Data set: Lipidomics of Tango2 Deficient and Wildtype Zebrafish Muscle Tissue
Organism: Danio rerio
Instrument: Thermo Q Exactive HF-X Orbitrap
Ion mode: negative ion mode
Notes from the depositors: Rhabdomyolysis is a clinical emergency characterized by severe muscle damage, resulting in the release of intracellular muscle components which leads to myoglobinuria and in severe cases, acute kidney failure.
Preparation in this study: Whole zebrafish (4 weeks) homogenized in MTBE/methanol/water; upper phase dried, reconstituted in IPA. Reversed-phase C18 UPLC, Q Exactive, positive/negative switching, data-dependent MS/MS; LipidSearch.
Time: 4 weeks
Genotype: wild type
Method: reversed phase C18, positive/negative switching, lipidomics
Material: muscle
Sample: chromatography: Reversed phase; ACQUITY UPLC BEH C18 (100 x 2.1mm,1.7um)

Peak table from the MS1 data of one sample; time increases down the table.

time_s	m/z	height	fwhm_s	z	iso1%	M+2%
737	930.8593	2.9e5	11	-	-	-
738	702.6070	3.2e6	7	1	55	16
738	913.6761	3.2e6	8	-	-	-
738	678.6063	2.7e6	13	-	-	-
738	657.6039	1.2e6	5	1	36	-
738	863.5165	1.0e6	13	-	-	-
738	923.5812	3.8e5	5	-	-	-
738	719.5897	3.5e5	12	-	-	-
739	788.6188	2.5e6	7	1	49	-
739	733.7088	1.1e6	9	1	47	-
739	903.7200	5.1e5	9	-	-	-
739	843.6998	3.6e5	9	-	-	-
739	1075.0756	3.3e5	8	-	-	-
739	1765.9585	3.2e5	13	-	-	-
739	669.0522	3.2e5	9	-	-	-
739	743.7316	2.4e5	9	-	-	-
741	907.6865	2.7e6	7	1	47	20
741	773.7414	2.6e6	12	1	61	-
741	791.7510	2.5e6	8	1	53	22
741	814.6358	2.4e6	9	1	44	-
741	990.7151	2.1e6	7	1	60	30
741	1337.8717	1.9e6	7	1	76	37
741	988.7053	1.7e6	8	1	55	-
741	730.6162	1.4e6	8	-	-	-
741	700.6073	1.4e6	13	1	51	-
741	630.5855	1.1e6	5	-	-	-
741	703.6983	1.0e6	9	1	39	-
741	765.6288	9.1e5	13	1	63	-
741	930.7007	7.5e5	5	-	-	-
741	757.7472	6.0e5	14	1	62	-
741	740.6450	5.0e5	11	-	-	-
741	888.0642	4.2e5	15	-	-	-
741	492.1103	3.3e5	23	-	-	-
741	661.6526	2.2e5	7	-	-	-
742	710.6327	2.7e6	7	1	45	-
742	676.5912	1.8e6	7	1	40	-
742	893.6099	1.2e6	13	1	58	-
742	1016.7356	9.9e5	7	1	69	-
742	845.7974	9.3e5	20	-	-	-
742	926.6894	8.8e5	9	1	65	93
